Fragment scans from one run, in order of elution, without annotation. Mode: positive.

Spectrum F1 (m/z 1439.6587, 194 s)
- mass=193.0749;height=7
- mass=281.0450;height=7
- mass=309.8405;height=7
- mass=462.1051;height=6
- mass=512.2101;height=20
- mass=533.2368;height=11
- mass=707.7756;height=7
- mass=988.1805;height=6
- mass=1125.5068;height=7
- mass=1439.6575;height=100

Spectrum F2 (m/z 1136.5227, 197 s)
- mass=284.1245;height=72
- mass=369.2136;height=27
- mass=397.2086;height=72
- mass=468.2821;height=18
- mass=496.2774;height=46
- mass=610.3213;height=15
- mass=625.3198;height=20
- mass=825.4362;height=100
- mass=826.4380;height=21
- mass=923.4124;height=24

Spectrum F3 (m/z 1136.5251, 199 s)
- mass=284.1245;height=69
- mass=369.2142;height=25
- mass=397.2087;height=83
- mass=468.2825;height=17
- mass=496.2773;height=45
- mass=610.3208;height=18
- mass=625.3204;height=14
- mass=825.4365;height=100
- mass=826.4395;height=18
- mass=923.4131;height=26

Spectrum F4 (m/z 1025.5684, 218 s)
- mass=245.1131;height=10
- mass=342.1818;height=18
- mass=455.2660;height=21
- mass=472.2929;height=9
- mass=583.3248;height=63
- mass=584.3282;height=9
- mass=682.3932;height=18
- mass=781.4615;height=27
- mass=827.4309;height=100
- mass=828.4341;height=24

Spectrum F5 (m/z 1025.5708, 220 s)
- mass=245.1136;height=9
- mass=342.1820;height=14
- mass=455.2662;height=21
- mass=472.2923;height=10
- mass=583.3249;height=65
- mass=584.3286;height=8
- mass=682.3934;height=21
- mass=781.4619;height=26
- mass=827.4312;height=100
- mass=828.4326;height=20

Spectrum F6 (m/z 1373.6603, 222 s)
- mass=167.0818;height=9
- mass=212.1034;height=50
- mass=229.1551;height=100
- mass=440.2512;height=44
- mass=516.2084;height=15
- mass=534.2202;height=41
- mass=647.3040;height=9
- mass=821.3354;height=10
- mass=916.4031;height=10
- mass=934.4150;height=16

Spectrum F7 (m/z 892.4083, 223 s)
- mass=286.0860;height=22
- mass=304.0967;height=21
- mass=355.1080;height=15
- mass=363.1328;height=10
- mass=373.1184;height=86
- mass=391.1289;height=31
- mass=444.1556;height=100
- mass=462.1664;height=27
- mass=533.2023;height=25
- mass=630.2208;height=28

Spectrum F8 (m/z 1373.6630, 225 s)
- mass=167.0818;height=8
- mass=212.1033;height=40
- mass=229.1550;height=100
- mass=440.2512;height=44
- mass=498.1989;height=7
- mass=516.2078;height=13
- mass=534.2200;height=31
- mass=647.3035;height=10
- mass=916.4044;height=11
- mass=934.4155;height=11

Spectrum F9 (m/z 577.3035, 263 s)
- mass=130.0653;height=5
- mass=159.0920;height=21
- mass=187.0869;height=4
- mass=188.0708;height=54
- mass=189.0741;height=4
- mass=205.0975;height=100
- mass=206.1010;height=6
- mass=243.1496;height=19
- mass=271.1445;height=7
- mass=289.1550;height=21

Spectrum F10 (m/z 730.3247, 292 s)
- mass=145.0973;height=6
- mass=327.2285;height=7
- mass=358.0982;height=26
- mass=386.0934;height=7
- mass=404.1040;height=100
- mass=405.1075;height=8
- mass=702.3303;height=3
- mass=730.3251;height=96

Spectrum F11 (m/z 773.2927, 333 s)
- mass=145.0972;height=3
- mass=341.2437;height=3
- mass=387.0518;height=49
- mass=388.0546;height=5
- mass=404.1043;height=4
- mass=415.0468;height=12
- mass=433.0573;height=100
- mass=434.0605;height=11
- mass=773.2928;height=44

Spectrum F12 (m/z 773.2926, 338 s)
- mass=123.0805;height=3
- mass=145.0972;height=4
- mass=341.2438;height=3
- mass=387.0518;height=50
- mass=388.0548;height=6
- mass=404.1038;height=4
- mass=415.0465;height=15
- mass=433.0574;height=100
- mass=434.0599;height=10
- mass=773.2925;height=48

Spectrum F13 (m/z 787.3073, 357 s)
- mass=145.0974;height=4
- mass=355.2594;height=3
- mass=387.0518;height=48
- mass=388.0550;height=5
- mass=404.1040;height=8
- mass=405.1078;height=3
- mass=415.0471;height=14
- mass=433.0574;height=100
- mass=434.0606;height=12
- mass=787.3072;height=48

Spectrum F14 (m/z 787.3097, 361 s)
- mass=145.0974;height=4
- mass=355.2606;height=3
- mass=387.0518;height=50
- mass=388.0554;height=5
- mass=415.0466;height=11
- mass=433.0573;height=100
- mass=434.0602;height=9
- mass=769.2995;height=2
- mass=787.3091;height=41

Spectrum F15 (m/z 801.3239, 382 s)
- mass=123.0805;height=2
- mass=145.0971;height=4
- mass=369.2753;height=5
- mass=387.0519;height=45
- mass=388.0558;height=2
- mass=404.1045;height=6
- mass=415.0470;height=11
- mass=433.0576;height=100
- mass=434.0605;height=10
- mass=801.3229;height=51

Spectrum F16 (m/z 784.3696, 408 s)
- mass=145.0975;height=4
- mass=358.0984;height=27
- mass=359.1015;height=2
- mass=381.2755;height=8
- mass=386.0936;height=5
- mass=404.1039;height=100
- mass=405.1076;height=8
- mass=756.3749;height=2
- mass=784.3718;height=93

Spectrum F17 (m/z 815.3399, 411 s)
- mass=145.0974;height=3
- mass=383.2906;height=3
- mass=387.0519;height=46
- mass=388.0544;height=3
- mass=415.0477;height=10
- mass=433.0575;height=100
- mass=434.0608;height=10
- mass=797.3306;height=16
- mass=798.3314;height=4
- mass=815.3414;height=36

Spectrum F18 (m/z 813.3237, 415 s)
- mass=123.0804;height=3
- mass=381.2756;height=3
- mass=387.0518;height=47
- mass=388.0561;height=4
- mass=415.0471;height=11
- mass=433.0574;height=100
- mass=434.0601;height=11
- mass=813.3253;height=43

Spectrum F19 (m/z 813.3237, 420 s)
- mass=123.0805;height=2
- mass=145.0971;height=3
- mass=381.2754;height=4
- mass=387.0518;height=53
- mass=388.0544;height=6
- mass=415.0467;height=14
- mass=416.0499;height=2
- mass=433.0573;height=100
- mass=434.0604;height=10
- mass=813.3253;height=40

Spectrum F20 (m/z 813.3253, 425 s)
- mass=145.0972;height=2
- mass=381.2754;height=4
- mass=387.0518;height=49
- mass=388.0548;height=5
- mass=415.0469;height=10
- mass=433.0574;height=100
- mass=434.0602;height=8
- mass=813.3251;height=36

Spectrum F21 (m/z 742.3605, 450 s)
- mass=100.0759;height=2
- mass=145.0975;height=4
- mass=339.2649;height=7
- mass=358.0984;height=28
- mass=359.1021;height=3
- mass=386.0934;height=3
- mass=404.1039;height=100
- mass=405.1075;height=10
- mass=714.3667;height=3
- mass=742.3613;height=68

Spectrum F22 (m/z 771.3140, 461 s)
- mass=145.0973;height=4
- mass=339.2647;height=4
- mass=387.0518;height=53
- mass=388.0548;height=6
- mass=415.0467;height=9
- mass=433.0574;height=100
- mass=434.0602;height=11
- mass=771.3147;height=26

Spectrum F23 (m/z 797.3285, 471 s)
- mass=127.0866;height=2
- mass=145.0970;height=2
- mass=365.2802;height=3
- mass=387.0517;height=55
- mass=388.0547;height=6
- mass=415.0467;height=10
- mass=433.0573;height=100
- mass=434.0601;height=11
- mass=537.4877;height=3
- mass=797.3304;height=27

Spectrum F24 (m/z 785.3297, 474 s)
- mass=145.0973;height=4
- mass=353.2804;height=4
- mass=387.0518;height=58
- mass=388.0546;height=6
- mass=415.0466;height=10
- mass=433.0573;height=100
- mass=434.0602;height=11
- mass=785.3301;height=27

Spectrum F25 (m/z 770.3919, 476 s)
- mass=100.0758;height=2
- mass=145.0974;height=5
- mass=358.0982;height=27
- mass=367.2960;height=8
- mass=386.0933;height=4
- mass=404.1039;height=100
- mass=405.1070;height=9
- mass=742.3976;height=3
- mass=770.3923;height=74

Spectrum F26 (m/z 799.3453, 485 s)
- mass=145.0973;height=3
- mass=367.2961;height=4
- mass=387.0517;height=52
- mass=388.0546;height=5
- mass=415.0466;height=10
- mass=433.0572;height=100
- mass=434.0600;height=10
- mass=799.3458;height=27

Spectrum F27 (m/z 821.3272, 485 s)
- mass=371.2675;height=2
- mass=373.2831;height=4
- mass=389.2780;height=5
- mass=411.0509;height=1
- mass=455.0392;height=18
- mass=456.0420;height=2
- mass=706.2634;height=1
- mass=775.3214;height=1
- mass=803.3180;height=1
- mass=821.3279;height=100

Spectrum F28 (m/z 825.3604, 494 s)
- mass=100.0758;height=2
- mass=145.0974;height=2
- mass=387.0518;height=54
- mass=388.0551;height=5
- mass=393.3117;height=4
- mass=415.0469;height=8
- mass=433.0573;height=100
- mass=434.0604;height=9
- mass=825.3617;height=26

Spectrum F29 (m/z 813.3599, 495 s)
- mass=123.0417;height=2
- mass=127.0864;height=2
- mass=145.0975;height=3
- mass=381.3123;height=3
- mass=387.0517;height=57
- mass=388.0551;height=6
- mass=415.0464;height=11
- mass=433.0573;height=100
- mass=434.0603;height=10
- mass=813.3613;height=31

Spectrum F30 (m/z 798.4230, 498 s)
- mass=100.0759;height=3
- mass=145.0974;height=5
- mass=358.0983;height=25
- mass=386.0932;height=5
- mass=395.3275;height=7
- mass=404.1040;height=100
- mass=405.1070;height=10
- mass=770.4279;height=3
- mass=798.4238;height=75

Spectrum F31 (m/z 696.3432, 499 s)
- mass=393.0870;height=3
- mass=469.1180;height=2
- mass=525.1807;height=31
- mass=526.1842;height=4
- mass=581.2438;height=100
- mass=582.2471;height=18
- mass=637.3063;height=28
- mass=638.3098;height=7

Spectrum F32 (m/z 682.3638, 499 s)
- mass=525.1807;height=24
- mass=527.1864;height=5
- mass=528.1893;height=5
- mass=581.2436;height=100
- mass=582.2474;height=17
- mass=583.2507;height=8
- mass=584.2522;height=20
- mass=585.2542;height=5
- mass=637.3064;height=47
- mass=638.3098;height=11

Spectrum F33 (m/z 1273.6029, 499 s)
- mass=123.0416;height=4
- mass=393.0872;height=3
- mass=469.1185;height=3
- mass=525.1808;height=37
- mass=581.2435;height=100
- mass=582.2465;height=6
- mass=630.4125;height=3
- mass=637.3065;height=27
- mass=775.6953;height=3
- mass=890.0362;height=2

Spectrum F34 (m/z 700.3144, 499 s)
- mass=123.0417;height=2
- mass=659.2883;height=100
- mass=660.2913;height=23
- mass=700.3154;height=16

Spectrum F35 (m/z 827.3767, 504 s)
- mass=145.0974;height=3
- mass=387.0517;height=51
- mass=388.0547;height=5
- mass=395.3274;height=3
- mass=415.0465;height=9
- mass=433.0573;height=100
- mass=434.0602;height=10
- mass=827.3773;height=28

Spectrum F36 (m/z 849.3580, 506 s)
- mass=123.0418;height=1
- mass=399.2995;height=2
- mass=401.3145;height=4
- mass=417.3093;height=5
- mass=435.3203;height=1
- mass=455.0391;height=18
- mass=456.0415;height=2
- mass=803.3553;height=1
- mass=831.3480;height=2
- mass=849.3591;height=100

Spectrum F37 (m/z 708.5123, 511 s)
- mass=439.2029;height=5
- mass=495.2667;height=69
- mass=496.2698;height=11
- mass=551.3291;height=100
- mass=552.3326;height=21
- mass=567.4988;height=22
- mass=568.5021;height=6
- mass=607.3922;height=63
- mass=608.3948;height=17
- mass=663.4539;height=15

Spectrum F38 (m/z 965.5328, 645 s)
- mass=226.9516;height=10
- mass=240.9675;height=3
- mass=286.9907;height=100
- mass=287.9938;height=4
- mass=305.0016;height=4
- mass=308.9727;height=12
- mass=328.0173;height=3
- mass=437.2047;height=3
- mass=897.5447;height=91
- mass=898.5483;height=21

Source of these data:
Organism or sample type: Streptomyces sp.
Acquired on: Q Exactive
Preparation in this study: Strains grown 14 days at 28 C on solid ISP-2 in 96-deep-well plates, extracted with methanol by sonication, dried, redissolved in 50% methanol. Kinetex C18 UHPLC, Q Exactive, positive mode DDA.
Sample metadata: medium: ISP-2 agar; method: C18 reversed phase, positive mode DDA, Q Exactive; time: 14 days; extract: methanol; material: culture extract
Dataset: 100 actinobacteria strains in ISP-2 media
